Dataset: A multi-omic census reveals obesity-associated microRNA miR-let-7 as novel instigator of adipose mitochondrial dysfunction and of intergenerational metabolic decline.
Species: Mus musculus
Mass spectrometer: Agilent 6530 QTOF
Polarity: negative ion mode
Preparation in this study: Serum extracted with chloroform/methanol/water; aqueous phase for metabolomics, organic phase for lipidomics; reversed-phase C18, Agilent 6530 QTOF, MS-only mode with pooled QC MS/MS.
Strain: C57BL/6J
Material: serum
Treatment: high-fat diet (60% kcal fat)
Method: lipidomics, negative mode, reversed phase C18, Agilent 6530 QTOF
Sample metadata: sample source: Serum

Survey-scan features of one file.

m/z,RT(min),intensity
292.029,1.70,1.3e3
500.176,1.72,1.2e3
376.103,1.73,2.1e3
551.033,1.73,1.5e3
407.317,1.73,1.3e3
116.973,1.74,2.2e3
241.220,1.74,1.1e3
627.018,1.74,1.7e3
353.205,1.75,2.2e3
422.146,1.75,1.6e3
174.004,1.76,2.7e3
423.273,1.76,1.4e3
423.149,1.77,1.8e3
687.407,1.77,1.1e3
217.122,1.78,2.2e3
253.032,1.78,1.6e3
341.113,1.79,3.0e3
291.010,1.79,2.4e3
401.137,1.79,2.0e3
292.027,1.79,1.6e3
431.183,1.79,1.1e3
417.314,1.79,1.1e3
179.057,1.80,2.5e3
340.127,1.80,2.0e3
300.011,1.80,1.7e3
309.181,1.81,1.4e3
829.396,1.81,1.1e3
904.372,1.82,2.2e3
560.333,1.82,1.7e3
171.135,1.82,1.6e3
303.002,1.82,1.4e3
183.009,1.82,1.3e3
283.035,1.83,1.8e3
269.094,1.83,1.4e3
829.388,1.83,1.4e3
240.977,1.83,1.3e3
748.391,1.83,1.2e3
568.360,1.83,2.3e3
337.235,1.83,1.6e3
219.005,1.83,1.5e3
212.102,1.83,1.1e3
225.005,1.84,3.0e3
415.306,1.84,2.1e3
181.010,1.84,1.8e3
275.202,1.84,1.8e3
497.291,1.84,1.3e3
586.374,1.84,1.2e3
642.397,1.85,2.7e3
612.386,1.85,2.3e3
463.288,1.85,2.0e3
253.035,1.85,1.9e3
1351.747,1.85,1.6e3
309.184,1.85,1.4e3
680.359,1.85,1.3e3
620.333,1.85,1.1e3
643.391,1.86,1.9e3
1629.100,1.86,1.9e3
1263.727,1.86,1.9e3
195.086,1.86,1.8e3
203.028,1.86,1.7e3
637.353,1.86,1.6e3
419.255,1.86,1.6e3
640.340,1.86,1.6e3
375.180,1.86,1.4e3
742.372,1.86,1.3e3
186.038,1.86,1.3e3
352.217,1.86,1.1e3
447.206,1.86,1.1e3
828.387,1.87,3.3e3
1269.746,1.87,2.9e3
358.297,1.87,2.6e3
155.003,1.87,2.1e3
823.372,1.87,1.7e3
337.230,1.87,1.5e3
762.355,1.87,1.4e3
475.212,1.88,2.8e3
1108.747,1.88,1.6e3
559.341,1.88,1.4e3
501.263,1.88,1.4e3
422.132,1.88,1.4e3
569.362,1.88,1.2e3
1352.752,1.88,1.1e3
218.935,1.88,2.9e3
333.206,1.88,2.3e3
172.033,1.88,1.6e3
195.993,1.88,1.1e3
905.373,1.88,1.1e3
910.390,1.89,1.6e3
352.214,1.89,1.3e3
203.033,1.90,1.3e3
202.034,1.90,1.2e3
437.290,1.91,2.5e3
269.092,1.91,1.9e3
511.364,1.92,2.9e3
461.291,1.92,2.1e3
101.004,1.92,2.1e3
277.182,1.92,1.4e3
179.016,1.92,1.1e3
225.007,1.93,2.8e3
449.152,1.93,1.1e3
556.328,1.93,1.7e3
309.179,1.93,1.6e3
219.002,1.93,1.3e3
345.072,1.93,1.2e3
291.009,1.94,2.0e3
482.316,1.94,1.5e3
388.033,1.94,1.2e3
720.411,1.94,1.1e3
197.052,1.95,1.6e3
335.038,1.95,1.5e3
341.111,1.96,3.0e3
113.074,1.96,2.7e3
335.036,1.96,1.7e3
299.203,1.96,1.5e3
422.140,1.97,1.7e3
822.380,1.97,1.5e3
225.004,1.98,2.9e3
219.010,1.98,1.7e3
253.035,1.98,1.5e3
644.313,1.98,1.2e3
217.121,1.98,2.1e3
376.101,1.98,1.5e3
218.934,1.99,2.6e3
309.181,1.99,2.0e3
423.150,1.99,1.6e3
239.202,1.99,1.5e3
482.152,1.99,1.3e3
171.135,1.99,1.1e3
373.012,2.00,1.6e3
313.239,2.00,1.1e3
305.216,2.02,1.6e3
397.225,2.03,1.3e3
181.010,2.04,1.2e3
353.207,2.05,1.8e3
219.005,2.05,1.4e3
448.180,2.05,1.1e3
300.008,2.06,1.5e3
225.006,2.07,2.6e3
423.144,2.08,1.5e3
277.189,2.08,1.3e3
384.309,2.08,1.4e3
277.185,2.08,1.2e3
202.030,2.08,1.1e3
413.287,2.08,1.1e3
401.134,2.09,1.8e3
543.301,2.09,1.1e3
301.007,2.10,1.2e3
538.999,2.11,1.7e3
473.210,2.12,2.0e3
467.193,2.12,1.2e3
555.218,2.12,1.2e3
312.179,2.12,1.1e3
363.176,2.13,1.5e3
202.035,2.14,1.2e3
130.946,2.14,1.1e3
197.051,2.15,1.8e3
359.003,2.15,1.2e3
384.312,2.17,3.0e3
283.032,2.17,1.3e3
218.933,2.18,1.8e3
653.405,2.19,1.2e3
377.089,2.19,1.1e3
224.026,2.21,2.4e3
422.142,2.22,1.8e3
195.086,2.22,1.7e3
233.029,2.22,1.9e3
219.006,2.22,1.4e3
299.261,2.22,1.3e3
309.184,2.23,2.7e3
983.011,2.25,1.3e3
337.229,2.25,1.2e3
218.935,2.26,1.6e3
401.135,2.27,1.7e3
174.003,2.27,3.2e3
134.866,2.27,1.7e3
359.000,2.27,1.3e3
448.176,2.27,1.2e3
146.972,2.28,1.5e3
703.004,2.28,1.3e3
441.232,2.29,2.8e3
523.228,2.29,1.5e3
511.362,2.29,1.2e3
335.038,2.29,1.1e3
129.055,2.29,1.1e3
621.001,2.30,1.6e3
195.086,2.31,1.3e3
435.205,2.31,1.1e3
195.083,2.32,1.3e3
413.195,2.32,1.1e3
221.020,2.32,1.6e3
300.012,2.33,1.3e3
253.031,2.33,1.1e3
265.214,2.34,1.5e3
555.334,2.34,1.3e3
383.224,2.35,1.7e3
223.139,2.35,1.3e3
158.938,2.36,1.6e3
381.230,2.36,1.2e3
234.981,2.36,1.1e3
383.220,2.37,1.7e3
